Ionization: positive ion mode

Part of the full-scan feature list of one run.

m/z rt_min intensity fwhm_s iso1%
182.977 11.86 2.2e1 7 -
154.987 11.86 1.2e1 5 -
139.989 11.89 3.9e1 4 -
125.970 11.89 1.2e1 4 -
142.998 11.89 1.0e1 4 -
115.970 11.90 2.4e1 9 -
112.959 11.91 1.0e1 5 -
705.520 11.91 9.1e0 3 -
130.011 11.92 1.1e1 6 -
471.262 11.93 8.4e0 3 -
660.509 11.94 1.5e1 5 -
261.229 11.94 1.2e1 5 -
616.479 11.95 2.6e1 5 -
130.972 11.95 1.8e1 12 -
145.960 11.95 1.3e1 3 -
138.975 11.95 1.1e1 5 -
335.259 11.96 3.7e1 3 -
617.455 11.96 1.1e1 5 -
158.004 11.97 1.6e1 7 -
155.001 11.98 1.3e1 5 -
141.964 11.99 4.0e1 7 -
143.964 11.99 3.1e1 38 -
555.422 11.99 1.3e1 4 -
573.453 12.00 2.0e1 5 -
424.375 12.00 1.4e1 3 -
144.985 12.00 1.3e1 11 -
184.992 12.01 3.6e1 11 -
533.373 12.01 2.2e1 3 -
415.303 12.02 1.7e1 5 -
485.399 12.03 3.4e1 3 -
467.361 12.03 2.6e1 4 -
112.519 12.03 1.9e1 35 -
489.348 12.04 3.7e1 5 -
154.982 12.04 1.7e1 4 -
349.299 12.05 1.1e1 5 -
454.382 12.06 4.4e1 5 -
115.966 12.06 2.4e1 8 -
186.988 12.06 2.2e1 4 -
411.363 12.06 1.8e1 6 -
158.005 12.06 1.5e1 4 -
142.989 12.06 1.2e1 6 -
352.306 12.07 2.6e1 3 -
100.014 12.07 1.2e1 6 -
137.966 12.07 1.0e1 6 -
243.892 12.08 1.4e1 6 -
353.323 12.08 1.1e1 3 -
397.342 12.08 2.8e1 4 -
111.976 12.08 9.4e0 4 -
186.957 12.09 2.2e1 6 -
101.073 12.09 1.3e1 2 -
159.970 12.09 1.2e1 4 -
112.521 12.10 1.9e1 6 -
140.998 12.12 2.2e1 7 -
313.906 12.12 1.1e1 4 -
125.967 12.12 1.0e1 5 -
415.306 12.13 2.2e1 8 -
165.991 12.13 1.7e1 4 -
371.287 12.14 2.2e1 9 -
349.296 12.14 1.6e1 9 -
154.996 12.14 1.4e1 4 -
394.354 12.17 1.7e1 8 -
145.950 12.18 1.5e1 4 -
305.279 12.18 1.3e1 6 -
112.969 12.18 8.2e0 3 -
130.976 12.19 1.1e1 4 -
298.141 12.19 8.1e0 4 -
115.968 12.20 3.1e1 14 -
579.300 12.20 2.6e1 5 -
243.894 12.20 1.4e1 5 -
327.253 12.20 1.2e1 9 -
532.377 12.20 9.1e0 4 -
440.359 12.21 1.0e1 4 -
141.964 12.22 3.6e1 11 -
101.075 12.22 1.4e1 9 -
165.987 12.22 1.2e1 5 -
401.298 12.22 1.2e1 7 -
111.987 12.22 1.2e1 4 -
101.509 12.23 9.1e0 3 -
493.327 12.24 9.5e0 4 -
143.963 12.24 3.4e1 17 -
140.997 12.25 2.1e1 5 -
101.070 12.25 1.5e1 5 -
440.368 12.25 1.3e1 4 -
101.009 12.25 1.0e1 3 -
240.099 12.26 9.1e0 6 -
100.014 12.28 1.7e1 7 -
156.996 12.29 1.2e1 11 -
130.010 12.29 9.1e0 5 -
141.005 12.30 1.5e1 4 -
130.971 12.30 1.6e1 12 -
141.962 12.31 3.8e1 11 -
165.991 12.31 1.3e1 3 -
182.191 12.31 1.0e1 4 -
111.988 12.32 1.2e1 6 -
184.991 12.34 3.8e1 12 -
182.967 12.34 2.2e1 4 -
169.983 12.35 9.1e0 4 -
141.988 12.36 2.1e1 2 -
433.237 12.40 9.1e0 3 -
142.995 12.41 9.6e0 4 -
335.267 12.43 1.7e1 4 -
115.968 12.44 2.7e1 8 -
159.972 12.45 1.3e1 4 -
140.999 12.46 2.9e1 12 -
128.954 12.46 1.7e1 8 -
114.017 12.47 9.1e0 11 -
101.073 12.48 1.5e1 7 -
480.308 12.49 3.1e1 4 -
125.965 12.50 1.2e1 7 -
100.014 12.52 1.2e1 7 -
141.989 12.53 2.3e1 3 -
115.969 12.54 2.5e1 6 -
113.018 12.55 2.4e1 25 -
179.000 12.55 9.1e0 3 -
245.882 12.56 1.2e1 8 -
145.959 12.57 1.8e1 7 -
137.970 12.57 1.2e1 6 -
468.390 12.57 1.2e1 7 50
139.993 12.58 4.6e1 3 -
473.341 12.58 1.2e1 3 -
130.012 12.58 8.5e0 7 -
149.027 12.59 3.6e1 6 8
154.991 12.60 1.6e1 4 -
158.965 12.61 4.4e1 5 -
184.991 12.61 4.1e1 12 -
313.911 12.61 9.1e0 4 -
113.015 12.63 2.3e1 5 -
130.970 12.63 1.5e1 6 -
117.963 12.64 1.4e1 6 -
113.967 12.66 3.2e1 22 -
241.891 12.66 2.1e1 14 -
144.986 12.66 1.4e1 6 -
165.990 12.67 2.3e1 13 -
313.917 12.68 9.1e0 5 -
186.982 12.69 2.9e1 6 -
182.967 12.70 2.7e1 7 -
101.011 12.70 9.1e0 4 -
113.017 12.71 2.9e1 17 -
144.982 12.71 1.6e1 6 -
223.992 12.72 1.7e1 5 -
313.913 12.72 1.3e1 7 -
115.968 12.73 2.9e1 18 -
130.974 12.73 1.0e1 6 -
117.960 12.73 9.1e0 3 -
154.998 12.75 1.4e1 4 -
141.989 12.77 2.4e1 9 -
588.369 12.77 1.4e1 3 -
128.955 12.78 1.8e1 21 -
158.005 12.78 1.3e1 7 -
101.073 12.79 1.4e1 12 -
142.994 12.80 1.6e1 13 -
138.979 12.80 1.3e1 3 -
385.302 12.80 1.3e1 4 -
145.959 12.81 2.2e1 6 -
243.894 12.81 1.9e1 3 -
223.996 12.82 1.8e1 6 -
424.366 12.82 1.6e1 8 -
245.891 12.82 1.0e1 5 -
100.961 12.82 9.1e0 2 -
408.366 12.84 1.9e1 4 -
112.520 12.85 2.9e1 27 -
140.999 12.85 2.9e1 6 -
468.391 12.85 1.4e1 7 -
114.019 12.85 1.1e1 5 -
178.988 12.85 9.1e0 5 -
141.961 12.85 3.4e1 13 -
158.007 12.85 1.1e1 8 -
154.970 12.86 1.3e1 5 -
130.973 12.88 1.0e1 5 -
241.894 12.89 1.6e1 4 -
363.310 12.90 1.9e1 4 -
140.961 12.90 1.1e1 6 -
339.168 12.90 9.1e0 4 -
509.293 12.92 4.4e1 8 -
115.967 12.92 3.7e1 23 -
243.890 12.92 2.1e1 3 -
142.992 12.92 1.2e1 5 -
117.964 12.92 1.2e1 7 -
245.884 12.92 9.1e0 3 -
394.363 12.93 1.2e1 13 -
473.280 12.94 2.0e1 4 -
565.209 12.94 1.6e1 5 -
491.281 12.95 2.2e1 6 -
408.371 12.95 1.4e1 7 -
531.269 12.96 2.0e1 4 -
531.260 12.97 9.1e0 5 -
112.519 12.98 2.9e1 10 -
243.885 12.98 2.1e1 5 -
341.274 12.99 1.1e1 5 -
385.297 13.00 1.7e1 6 -
380.338 13.00 9.1e0 4 -
873.520 13.01 1.4e1 4 -
465.222 13.03 1.7e1 4 -
531.410 13.03 1.7e1 2 -
137.967 13.03 1.6e1 20 -
128.953 13.03 1.1e1 3 -
142.997 13.03 1.1e1 3 -
223.997 13.05 2.0e1 3 -
186.980 13.06 3.6e1 9 -
156.994 13.06 1.3e1 6 -
158.968 13.09 3.7e1 3 -
182.965 13.09 2.6e1 4 -
634.451 13.09 1.0e1 3 -
117.966 13.11 1.1e1 2 -
141.963 13.12 3.5e1 5 -
341.273 13.12 8.2e0 4 -
113.968 13.12 2.8e1 19 -
145.956 13.12 1.6e1 3 -
531.401 13.13 1.2e1 5 -
154.968 13.13 1.0e1 4 -
223.994 13.14 1.7e1 6 -
130.973 13.14 8.1e0 4 -
158.968 13.15 4.4e1 6 -
178.996 13.15 9.1e0 8 -
243.891 13.16 2.9e1 11 -
256.924 13.17 1.4e1 6 -
284.914 13.20 2.0e1 8 -
137.971 13.20 1.2e1 4 -
141.958 13.22 2.9e1 4 -
154.977 13.22 1.9e1 4 -
142.993 13.23 1.7e1 9 -
158.005 13.23 1.3e1 6 -
338.275 13.23 9.7e0 3 -
125.969 13.23 9.3e0 13 -
137.969 13.24 1.5e1 22 -
163.989 13.24 8.6e0 4 -
101.011 13.25 1.1e1 6 -
113.964 13.27 2.0e1 4 -
153.962 13.27 9.1e0 5 -
417.251 13.28 2.4e1 7 -
113.969 13.28 2.3e1 9 -
156.987 13.28 1.0e1 5 -
337.277 13.29 4.8e1 6 -
114.015 13.29 1.1e1 13 -
125.965 13.30 1.0e1 4 -
100.012 13.31 2.1e1 8 -
145.957 13.32 2.4e1 5 -
101.071 13.32 1.5e1 7 -
245.890 13.32 1.3e1 5 -
143.964 13.34 5.1e1 47 -
144.986 13.34 1.7e1 5 -
142.997 13.37 2.4e1 10 -
313.916 13.37 1.3e1 5 -
338.286 13.38 1.4e1 7 -
243.887 13.39 3.1e1 5 -
115.968 13.39 3.1e1 13 -
154.973 13.41 1.9e1 8 -
158.970 13.43 3.0e1 10 -
100.013 13.45 2.0e1 3 -
113.965 13.45 1.8e1 4 -
241.891 13.45 2.2e1 9 -
154.968 13.45 1.6e1 4 -
839.539 13.47 1.3e1 5 -
138.986 13.47 1.2e1 3 -
128.954 13.49 1.3e1 9 -
153.965 13.49 9.1e0 7 -
140.999 13.50 4.4e1 37 -
145.962 13.50 2.3e1 20 -
417.243 13.51 8.4e0 4 -
243.892 13.53 3.5e1 15 -
505.269 13.53 2.4e1 4 -
117.963 13.54 1.1e1 12 -
115.970 13.55 2.4e1 5 -
101.510 13.55 1.1e1 5 -
141.965 13.56 2.5e1 3 -
286.903 13.56 9.8e0 3 -
243.888 13.56 3.5e1 4 -
302.987 13.56 2.0e1 5 -
101.012 13.56 1.2e1 9 -
156.997 13.57 1.8e1 10 -
223.993 13.57 1.5e1 6 -
509.297 13.57 1.0e1 6 -
466.269 13.59 3.5e1 7 -
966.552 13.59 1.2e1 3 -
313.273 13.60 1.7e1 3 -
839.516 13.60 1.6e1 12 -
483.281 13.61 4.7e1 10 36
270.103 13.61 4.4e1 10 -
141.961 13.61 2.5e1 6 -
113.969 13.61 2.2e1 13 -
641.121 13.61 1.6e1 6 -
125.975 13.61 1.5e1 5 -
511.234 13.61 1.0e1 7 -
302.981 13.62 3.8e1 11 -
541.193 13.62 3.6e1 5 -
506.253 13.62 1.9e1 5 32
304.983 13.62 1.9e1 3 -
271.098 13.62 1.8e1 9 -
100.014 13.62 1.6e1 11 -
290.613 13.63 2.9e1 8 -
271.607 13.63 1.1e1 5 -
101.507 13.63 8.1e0 2 -
145.957 13.64 2.3e1 6 -
302.985 13.65 3.5e1 5 -
506.271 13.65 1.6e1 3 -
144.990 13.67 9.1e0 4 -
114.018 13.68 1.3e1 11 -
117.960 13.69 1.5e1 3 -
241.890 13.70 2.0e1 6 -
101.509 13.70 1.3e1 6 -
443.334 13.70 1.1e1 6 -
115.968 13.71 2.8e1 10 -
142.991 13.71 1.7e1 4 -
286.911 13.71 9.1e0 5 -
243.889 13.72 4.2e1 8 -
447.248 13.72 1.8e1 4 -
600.477 13.72 1.1e1 3 -
158.966 13.73 2.7e1 6 -
101.014 13.73 9.1e0 10 -
186.980 13.76 3.7e1 4 -
138.981 13.76 1.1e1 8 -
182.970 13.78 3.3e1 4 -
165.992 13.78 2.1e1 5 -
284.918 13.78 1.8e1 23 -
512.418 13.78 1.6e1 5 -
524.376 13.78 2.9e1 5 -
526.423 13.78 1.3e1 5 -
241.894 13.79 2.4e1 9 -
834.601 13.79 1.2e1 6 -
101.072 13.80 2.2e1 22 -
790.592 13.80 1.8e1 4 -
144.985 13.80 1.5e1 7 -
117.963 13.80 1.2e1 8 -
113.018 13.82 3.8e1 76 -
746.577 13.82 1.6e1 8 -
137.969 13.82 9.1e0 4 -
223.991 13.83 2.0e1 11 -
438.399 13.83 1.4e1 5 -
313.903 13.83 1.2e1 5 -
100.963 13.83 8.1e0 6 -
429.320 13.84 1.7e1 6 -
141.000 13.85 3.9e1 30 -
408.364 13.85 1.7e1 5 -
452.410 13.86 1.4e1 5 -
141.986 13.87 3.9e1 4 -
245.886 13.87 1.8e1 16 -
840.516 13.90 1.3e1 5 -
101.010 13.90 1.3e1 10 -
417.244 13.92 1.0e1 7 -
707.487 13.92 9.1e0 3 -
182.972 13.93 3.4e1 9 -
115.967 13.93 3.0e1 10 -
223.995 13.94 2.3e1 18 -
113.968 13.94 1.9e1 25 -
337.285 13.95 1.4e1 5 -
142.998 13.96 2.3e1 7 -
117.964 13.97 1.1e1 4 -
100.013 13.98 2.0e1 15 -
137.970 13.98 1.3e1 7 -
614.493 13.99 1.5e1 4 -
154.970 13.99 1.1e1 4 -
284.916 14.00 2.0e1 6 -
117.960 14.00 1.5e1 7 -
834.620 14.02 9.1e0 4 -
141.960 14.03 1.6e1 6 -
141.987 14.04 4.1e1 9 -
531.403 14.04 1.1e1 3 -
101.510 14.04 1.0e1 9 -
137.967 14.04 9.1e0 5 -
244.889 14.05 1.3e1 18 -
468.459 14.05 9.6e0 5 -
839.511 14.06 1.9e1 4 -
291.898 14.06 9.1e0 5 -
790.594 14.08 1.9e1 6 -
182.195 14.08 9.1e0 11 -
337.281 14.09 2.8e1 4 -
494.821 14.09 1.4e1 2 -
286.923 14.10 1.2e1 6 -
571.458 14.11 1.0e1 5 -
417.243 14.11 9.1e0 3 -
751.521 14.11 1.4e1 4 -
156.995 14.11 1.2e1 5 -
182.967 14.13 3.8e1 8 -
245.886 14.13 1.7e1 5 -
352.316 14.13 1.7e1 7 -
566.569 14.14 1.0e1 3 -
243.892 14.15 4.6e1 19 -
337.155 14.15 2.3e1 3 -
145.958 14.16 3.0e1 37 -
144.988 14.16 1.5e1 3 -
138.980 14.16 1.1e1 4 -
101.966 14.16 8.4e0 5 -
100.014 14.16 2.5e1 11 -
101.509 14.16 1.0e1 3 -
101.073 14.17 2.7e1 11 -
606.603 14.17 1.1e1 4 -
137.963 14.18 1.1e1 4 -
857.529 14.18 9.1e0 5 -
223.999 14.20 2.1e1 5 -
154.975 14.21 1.1e1 4 -
711.477 14.21 5.1e1 4 -
839.523 14.21 2.3e1 6 -
384.194 14.21 2.2e1 5 -
550.416 14.22 1.2e1 6 -
128.953 14.22 9.6e0 5 -
813.429 14.23 1.0e1 4 -
182.970 14.24 4.0e1 10 -
245.887 14.25 2.1e1 2 -
142.994 14.25 2.1e1 8 -
896.423 14.25 1.1e1 4 -
